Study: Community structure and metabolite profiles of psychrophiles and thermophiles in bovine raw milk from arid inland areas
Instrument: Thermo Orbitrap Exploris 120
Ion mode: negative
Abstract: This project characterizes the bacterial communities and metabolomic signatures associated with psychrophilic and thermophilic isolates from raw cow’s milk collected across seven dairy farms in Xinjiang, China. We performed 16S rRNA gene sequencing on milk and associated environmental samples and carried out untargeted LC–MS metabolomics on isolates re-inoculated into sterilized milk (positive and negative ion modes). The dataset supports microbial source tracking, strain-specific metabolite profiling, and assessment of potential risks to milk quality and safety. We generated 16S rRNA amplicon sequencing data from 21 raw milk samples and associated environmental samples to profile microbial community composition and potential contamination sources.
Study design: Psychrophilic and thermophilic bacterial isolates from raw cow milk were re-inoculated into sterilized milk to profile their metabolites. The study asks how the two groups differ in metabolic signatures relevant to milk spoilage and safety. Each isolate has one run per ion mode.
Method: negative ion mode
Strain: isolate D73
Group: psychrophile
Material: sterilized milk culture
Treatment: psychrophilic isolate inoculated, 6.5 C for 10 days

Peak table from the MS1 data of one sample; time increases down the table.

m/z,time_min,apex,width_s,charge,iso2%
701.5326,5.75,3.0e4,4,-,-
309.2074,5.75,8.4e4,4,-,-
877.3427,5.75,8.0e4,2,1,46
859.3314,5.75,6.9e4,2,1,48
533.3488,5.75,6.3e4,3,-,-
522.0663,5.75,4.6e4,28,-,-
465.2142,5.75,3.4e4,2,-,-
113.0246,5.75,3.1e4,15,-,-
650.0901,5.75,2.7e4,3,-,-
551.3805,5.75,2.6e4,3,-,-
464.1068,5.75,2.4e4,2,-,-
173.0409,5.75,2.0e4,3,-,-
313.1811,5.76,3.2e4,4,-,-
255.1966,5.76,2.5e4,2,-,-
196.9100,5.76,2.4e4,3,-,-
334.0507,5.76,2.0e4,3,-,-
437.2217,5.76,1.8e5,2,1,-
194.0824,5.76,9.9e4,3,-,-
573.3075,5.76,6.3e4,2,-,-
360.2756,5.76,3.7e4,4,-,-
483.0479,5.76,2.5e4,4,-,-
296.2314,5.76,2.3e4,4,-,-
127.8975,5.76,2.3e4,3,-,-
136.8989,5.76,2.1e4,2,-,-
606.0323,5.76,1.7e4,3,-,-
561.0236,5.77,4.9e4,14,1,-
772.4787,5.77,4.7e4,2,-,-
668.4319,5.77,3.0e4,2,-,-
300.9989,5.77,2.8e4,2,-,-
144.9273,5.77,2.5e4,5,-,-
456.0281,5.77,8.0e4,11,-,-
146.9936,5.77,2.8e4,22,-,-
146.9219,5.77,2.2e4,3,-,-
112.9881,5.77,2.1e4,4,-,-
355.1580,5.77,2.0e4,3,-,-
600.0434,5.77,1.8e4,3,-,-
700.4383,5.78,1.6e5,2,1,-
409.2350,5.78,1.3e5,4,1,-
697.3929,5.78,1.0e5,3,1,-
675.0343,5.78,7.9e4,3,-,-
868.6444,5.78,3.1e4,10,-,-
102.9380,5.78,2.4e4,2,-,-
194.9005,5.78,2.3e4,4,-,-
429.2282,5.78,2.2e4,1,-,-
592.0995,5.78,1.9e5,3,1,-
525.1159,5.78,1.0e5,40,-,-
785.4745,5.78,8.6e4,2,1,51
345.2646,5.78,5.4e4,6,-,-
567.0778,5.78,3.2e4,3,-,-
300.9660,5.78,3.0e4,7,-,-
548.2988,5.78,2.5e4,2,-,-
142.0511,5.78,2.4e4,4,-,-
565.0805,5.79,1.1e5,2,-,-
647.0399,5.79,1.0e5,2,1,-
475.1987,5.79,6.0e4,4,-,-
555.1026,5.79,4.3e4,2,-,-
284.2679,5.79,3.4e4,11,-,-
490.1868,5.79,3.2e4,3,-,-
138.8902,5.79,2.9e4,3,-,-
162.9138,5.79,2.4e4,3,-,-
619.2757,5.79,2.4e4,4,-,-
576.2935,5.79,2.1e4,2,-,-
457.0248,5.79,1.1e5,33,1,-
855.4235,5.79,8.8e4,3,-,-
816.5057,5.79,8.7e4,2,1,-
600.3906,5.79,4.0e4,3,-,-
891.3999,5.79,3.4e4,2,-,-
527.1131,5.79,3.2e4,14,-,-
114.0561,5.79,2.4e4,4,-,-
138.9708,5.79,2.1e4,2,-,-
541.1792,5.80,8.6e4,2,1,-
843.3915,5.80,7.4e4,2,1,42
171.1392,5.80,4.3e4,5,-,-
714.4534,5.80,3.5e4,2,-,-
155.9940,5.80,3.0e4,6,-,-
129.0194,5.80,2.7e4,4,-,-
429.1984,5.80,2.5e4,4,-,-
719.3920,5.80,2.4e4,2,-,-
347.0107,5.80,1.4e5,31,-,-
218.9636,5.80,3.8e4,22,-,-
801.3049,5.80,3.2e4,3,-,-
161.9357,5.80,2.9e4,7,-,-
509.2414,5.81,4.0e4,2,-,-
856.4260,5.81,3.6e4,3,-,-
504.0544,5.81,1.8e4,2,-,-
675.2248,5.81,5.1e4,5,-,-
583.0286,5.81,2.7e4,4,-,-
824.5776,5.81,2.3e4,7,-,-
508.3503,5.81,2.1e4,3,-,-
857.6208,5.81,1.9e4,2,-,-
258.9993,5.81,1.8e4,2,-,-
341.3061,5.81,9.4e4,10,-,-
397.2022,5.81,5.2e4,3,-,-
419.0504,5.81,2.7e4,3,-,-
121.9997,5.81,2.5e4,3,-,-
383.0712,5.81,2.4e4,5,-,-
586.0818,5.81,2.2e4,3,-,-
715.2916,5.82,5.9e4,3,-,-
889.4962,5.82,5.3e4,5,1,-
905.5409,5.82,3.4e4,5,-,-
539.1273,5.82,3.3e4,10,-,-
647.3148,5.82,2.7e4,1,-,-
256.8465,5.82,2.4e4,8,-,-
743.5450,5.82,2.3e4,4,-,-
381.3372,5.82,1.9e4,4,-,-
509.2889,5.82,4.7e4,3,-,-
341.2698,5.82,3.9e4,3,-,-
399.2754,5.82,2.7e4,3,-,-
623.2581,5.82,2.5e4,5,-,-
435.2524,5.82,2.1e4,2,-,-
288.0445,5.82,1.9e4,3,-,-
860.5350,5.83,1.8e5,2,1,21
315.1968,5.83,3.3e4,2,-,-
737.1303,5.83,2.8e4,2,-,-
380.2734,5.83,2.1e4,4,-,-
257.2124,5.83,2.1e4,3,-,-
965.3983,5.83,2.0e5,2,1,50
547.2836,5.83,1.2e5,2,1,-
905.3417,5.83,4.4e4,2,-,-
513.1214,5.83,4.3e4,3,-,-
553.2698,5.83,3.6e4,2,-,-
817.5599,5.83,3.5e4,2,-,-
543.2403,5.83,3.2e4,1,-,-
449.1737,5.84,1.4e5,2,1,45
489.1304,5.84,8.8e4,2,-,-
713.2763,5.84,8.2e4,3,1,-
211.1341,5.84,6.8e4,2,-,-
643.1980,5.84,6.0e4,3,1,-
526.1156,5.84,4.4e4,34,-,-
602.0717,5.84,4.3e4,11,-,-
617.0968,5.84,4.1e4,2,-,-
653.3021,5.84,3.1e4,2,-,-
821.6323,5.84,2.9e4,5,-,-
377.0857,5.84,2.6e4,8,-,-
713.1281,5.84,2.4e4,2,-,-
197.8081,5.84,2.1e4,2,-,-
317.2125,5.84,6.6e4,2,-,-
327.2544,5.84,4.4e4,3,-,-
717.5276,5.84,2.7e4,3,-,-
280.2365,5.84,2.0e4,3,-,-
348.0113,5.85,3.8e4,28,-,-
849.6512,5.85,3.6e4,7,-,-
433.1936,5.85,3.1e4,13,-,-
692.5400,5.85,2.5e4,6,-,-
506.1200,5.85,2.5e4,2,-,-
256.0724,5.85,2.5e4,7,-,-
482.0466,5.85,7.5e4,35,-,-
389.2908,5.85,5.7e4,6,-,-
619.3472,5.85,5.6e4,2,-,-
465.0566,5.85,5.2e4,43,-,-
891.1753,5.85,3.6e4,5,-,-
131.0351,5.85,2.8e4,12,-,-
592.3284,5.86,7.6e4,3,1,38
674.2872,5.86,4.6e4,3,-,-
134.0474,5.86,3.1e4,16,-,-
794.5481,5.86,3.0e4,2,-,-
729.5452,5.86,2.9e4,6,-,-
350.0401,5.86,2.8e4,6,-,-
510.1019,5.86,2.4e4,3,-,-
183.0049,5.86,2.2e4,3,-,-
132.8680,5.86,1.6e5,65,-,-
299.0267,5.86,5.0e4,3,-,-
527.1138,5.86,2.7e4,6,-,-
255.1967,5.86,2.4e4,4,-,-
242.1763,5.86,2.3e4,1,-,-
665.1027,5.86,2.3e4,5,-,-
751.3718,5.86,2.3e4,3,-,-
739.0476,5.87,1.0e5,2,1,-
629.0927,5.87,8.0e4,2,-,-
711.0522,5.87,6.6e4,2,-,-
375.0791,5.87,3.9e4,2,-,-
278.2208,5.87,3.4e4,13,-,-
630.1730,5.87,3.1e4,7,-,-
508.3500,5.87,3.0e4,2,-,-
562.3079,5.87,2.7e4,5,-,-
656.1912,5.87,2.4e4,3,-,-
656.1125,5.87,1.2e5,3,1,-
820.5645,5.87,2.5e4,8,-,-
590.1239,5.87,2.2e4,3,-,-
325.2386,5.88,3.5e4,8,-,-
743.5454,5.88,2.2e4,3,-,-
323.2228,5.88,8.3e4,2,-,-
345.0320,5.88,7.1e4,3,-,-
179.1079,5.88,6.3e4,3,-,-
649.2455,5.88,5.1e4,2,1,-
242.0825,5.88,3.8e4,2,-,-
583.2981,5.88,2.6e4,11,-,-
353.2152,5.88,2.3e4,2,-,-
144.9275,5.88,2.2e4,3,-,-
441.1241,5.88,2.1e4,3,-,-
316.7793,5.89,4.0e4,6,-,-
257.0695,5.89,2.9e4,6,-,-
129.0194,5.89,2.4e4,4,-,-
512.0995,5.89,2.2e4,2,-,-
715.2920,5.89,1.9e5,3,1,12
819.3161,5.89,1.5e5,3,1,41
679.4079,5.89,1.1e5,2,1,-
462.0985,5.89,8.5e4,22,-,-
479.1183,5.89,6.7e4,3,-,-
513.1657,5.89,4.9e4,3,-,-
419.2112,5.89,4.7e4,1,-,-
112.0518,5.89,2.6e4,4,-,-
697.4822,5.89,2.2e4,6,-,-
194.0824,5.90,2.0e5,3,-,-
617.3583,5.90,1.9e5,2,1,-
531.1186,5.90,4.6e4,8,-,-
835.6181,5.90,3.7e4,10,-,-
399.1556,5.90,3.3e4,2,-,-
271.1201,5.90,2.9e4,5,-,-
529.9382,5.90,2.7e4,2,-,-
398.1623,5.90,2.5e4,2,-,-
211.0987,5.90,2.3e4,5,-,-
407.1874,5.90,1.5e5,3,1,-
294.8314,5.90,1.2e5,5,-,-
661.2454,5.90,1.2e5,2,1,-
701.3896,5.90,5.4e4,2,-,-
154.9474,5.90,3.3e4,1,-,-
615.0108,5.90,2.8e4,3,-,-
657.0119,5.90,2.6e4,7,-,-
317.7796,5.90,2.3e4,1,-,-
142.0511,5.90,2.3e4,3,-,-
801.3060,5.91,1.3e5,3,1,46
744.3405,5.91,7.5e4,3,-,-
749.4521,5.91,6.2e4,3,1,-
603.1408,5.91,4.2e4,13,-,-
234.8201,5.91,3.9e4,2,-,-
582.0339,5.91,3.3e4,13,-,-
627.2531,5.91,2.6e4,3,-,-
789.5487,5.91,2.6e4,3,-,-
747.5233,5.91,2.1e4,4,-,-
480.1198,5.91,2.1e4,2,-,-
283.2282,5.91,2.1e4,4,-,-
661.3854,5.91,1.3e5,2,1,-
238.9130,5.91,1.1e5,95,-,-
397.1586,5.91,9.8e4,4,-,-
272.2315,5.91,7.3e4,7,-,-
424.1781,5.91,5.9e4,4,-,-
295.8313,5.91,4.2e4,6,-,-
863.5398,5.91,4.1e4,3,-,-
776.5529,5.91,3.9e4,14,-,-
387.1148,5.91,2.8e4,5,-,-
565.3155,5.91,2.1e4,2,-,-
452.0722,5.92,6.8e4,2,-,-
435.2523,5.92,4.0e4,8,-,-
529.3160,5.92,3.4e4,3,-,-
545.0784,5.92,3.4e4,6,-,-
955.1885,5.92,3.1e4,5,-,-
717.5272,5.92,2.7e4,4,-,-
521.0655,5.92,1.3e5,38,-,-
425.0534,5.92,1.1e5,2,1,43
581.0330,5.92,7.7e4,36,-,-
389.0767,5.92,6.3e4,2,-,-
705.4104,5.92,4.9e4,2,-,-
223.1341,5.92,4.3e4,2,-,-
647.0400,5.92,3.5e4,4,-,-
512.0996,5.92,3.5e4,4,-,-
815.5641,5.92,3.4e4,10,-,-
607.2941,5.92,3.1e4,5,-,-
661.1458,5.92,2.1e4,2,-,-
653.3020,5.93,6.3e4,2,-,-
463.0959,5.93,4.9e4,18,-,-
645.2138,5.93,3.9e4,3,-,-
695.4665,5.93,3.3e4,12,-,-
173.9576,5.93,2.4e4,2,-,-
611.1154,5.93,2.3e4,6,-,-
341.1794,5.93,1.7e5,3,1,-
720.1248,5.93,8.5e4,2,-,-
273.8915,5.93,3.0e4,2,-,-
196.8533,5.93,2.9e4,7,-,-
837.1881,5.93,2.8e4,4,-,-
562.0255,5.93,2.6e4,3,-,-
700.4954,5.93,2.5e4,4,-,-
553.1439,5.94,1.6e5,6,1,-
386.1643,5.94,1.2e5,2,1,-
434.9348,5.94,7.9e4,2,-,-
599.3198,5.94,7.1e4,3,-,-
173.8289,5.94,5.7e4,39,-,-
433.3172,5.94,5.5e4,5,-,-
322.2157,5.94,3.6e4,1,-,-
239.0671,5.94,2.6e4,18,-,-
435.9336,5.94,8.1e4,2,1,-
433.9364,5.94,5.4e4,2,-,-
693.1049,5.94,4.6e4,2,-,-
382.9360,5.94,3.8e4,2,-,-
256.8465,5.94,2.5e4,5,-,-
533.8704,5.95,1.2e5,2,-,-
539.8623,5.95,9.8e4,2,-,-
803.0596,5.95,8.8e4,3,1,-
775.0643,5.95,4.4e4,2,-,-
257.2123,5.95,3.6e4,6,-,-
303.2333,5.95,3.2e4,8,-,-
856.6624,5.95,3.1e4,17,-,-
118.9329,5.95,3.0e4,8,-,-
201.9622,5.95,2.9e4,2,-,-
544.1033,5.95,5.2e4,14,-,-
291.1975,5.95,4.6e4,4,-,-
203.9603,5.95,4.0e4,2,-,-
138.8902,5.95,3.3e4,8,-,-
380.2732,5.95,2.5e4,4,-,-
817.3221,5.96,8.5e4,2,1,-
493.3395,5.96,4.2e4,3,-,-
142.9291,5.96,3.8e4,21,-,-
715.1297,5.96,2.6e4,3,-,-
386.9696,5.96,2.4e4,3,-,-
453.1132,5.96,1.0e5,7,-,-
799.3110,5.96,1.0e5,2,1,-
437.1274,5.96,9.2e4,1,-,-
183.0049,5.96,3.3e4,11,-,-
515.0605,5.96,2.5e4,4,-,-
194.9118,5.96,2.5e4,2,-,-
667.1006,5.96,2.4e4,2,-,-
551.1283,5.97,5.1e4,3,-,-
631.1988,5.97,4.4e4,4,-,-
544.2814,5.97,3.3e4,4,-,-
633.3175,5.97,2.4e4,5,-,-
469.2629,5.97,3.6e4,12,-,-
504.1008,5.97,3.3e4,4,-,-
399.2754,5.97,3.1e4,3,-,-
700.6106,5.97,2.0e4,3,-,-
441.1018,5.98,1.9e5,38,-,-
449.1740,5.98,5.6e4,8,-,-
640.1253,5.98,4.9e4,4,-,-
729.5460,5.98,3.6e4,3,-,-
473.2430,5.98,3.0e4,5,-,-
739.0474,5.98,2.9e4,5,-,-
397.3689,5.98,2.7e4,2,-,-
516.1244,5.98,2.3e4,4,-,-
527.2435,5.98,1.9e5,3,1,34
477.3435,5.98,6.1e4,6,-,-
554.2628,5.98,4.7e4,2,-,-
881.3193,5.98,4.5e4,2,1,-
902.5227,5.98,3.1e4,5,-,-
763.5620,5.98,2.4e4,4,-,-
520.0676,5.99,1.9e5,50,-,-
656.1125,5.99,8.0e4,4,-,-
983.3304,5.99,4.2e4,2,1,-
237.9167,5.99,2.8e4,8,-,-
341.2698,5.99,2.6e4,3,-,-
144.9273,5.99,2.5e4,7,-,-
100.9611,5.99,5.5e4,24,-,-
629.0930,5.99,4.0e4,4,-,-
641.0918,5.99,3.9e4,24,-,-
383.0712,5.99,3.6e4,14,-,-
408.2184,5.99,2.8e4,7,-,-
395.2656,5.99,2.4e4,5,-,-
671.0837,5.99,2.4e4,4,-,-
743.4365,5.99,2.3e4,2,-,-
231.1393,5.99,4.6e4,3,-,-
711.0524,5.99,4.5e4,3,-,-
208.9347,5.99,3.4e4,13,-,-
350.0402,5.99,3.0e4,5,-,-
700.4150,5.99,2.9e4,2,-,-
815.5648,5.99,2.9e4,3,-,-
867.0717,6.00,8.4e4,2,1,-
784.1362,6.00,7.0e4,2,-,-
579.3313,6.00,4.8e4,4,-,-
570.1344,6.00,4.5e4,7,-,-
401.1716,6.00,3.8e4,1,-,-
794.5491,6.00,3.2e4,3,-,-
468.1217,6.00,2.8e4,3,-,-
173.0507,6.00,2.4e4,6,-,-
371.0662,6.00,1.9e5,3,-,-
767.1485,6.00,1.6e5,3,1,-
319.2284,6.00,1.0e5,2,-,-
757.1186,6.00,5.9e4,2,-,-
425.0537,6.00,4.6e4,2,-,-
452.0723,6.00,3.9e4,3,-,-
373.0634,6.00,3.5e4,2,-,-
349.2153,6.00,3.3e4,3,-,-
657.1196,6.00,2.9e4,2,-,-
381.3376,6.00,2.7e4,3,-,-
689.0865,6.01,4.2e4,6,-,-
545.0782,6.01,3.7e4,5,-,-
754.5361,6.01,2.7e4,7,-,-
271.1203,6.01,2.6e4,7,-,-
850.6018,6.01,3.7e4,6,-,-
607.1281,6.01,2.4e4,2,-,-
396.2213,6.02,8.5e4,3,-,-
521.3703,6.02,5.1e4,6,-,-
389.0766,6.02,3.8e4,3,-,-
611.1618,6.02,3.1e4,7,-,-
132.9236,6.02,4.6e4,29,-,-
283.2281,6.02,2.3e4,6,-,-
633.3632,6.03,7.3e4,2,-,-
688.3029,6.03,6.3e4,3,1,-
570.3669,6.03,4.7e4,3,-,-
397.3691,6.03,4.1e4,1,-,-
606.3437,6.03,1.1e5,3,1,41
675.2245,6.03,8.3e4,3,1,-
616.3721,6.03,5.0e4,2,-,-
356.1573,6.03,4.5e4,2,-,-
858.4333,6.03,4.4e4,2,-,-
510.1023,6.03,4.0e4,11,-,-
255.1969,6.03,3.2e4,5,-,-
659.1943,6.03,3.1e4,2,-,-
429.2320,6.03,3.0e4,2,-,-
293.1613,6.04,1.3e5,3,-,-
331.1350,6.04,5.1e4,2,-,-
217.0660,6.04,3.0e4,2,-,-
855.5968,6.04,2.8e4,7,-,-
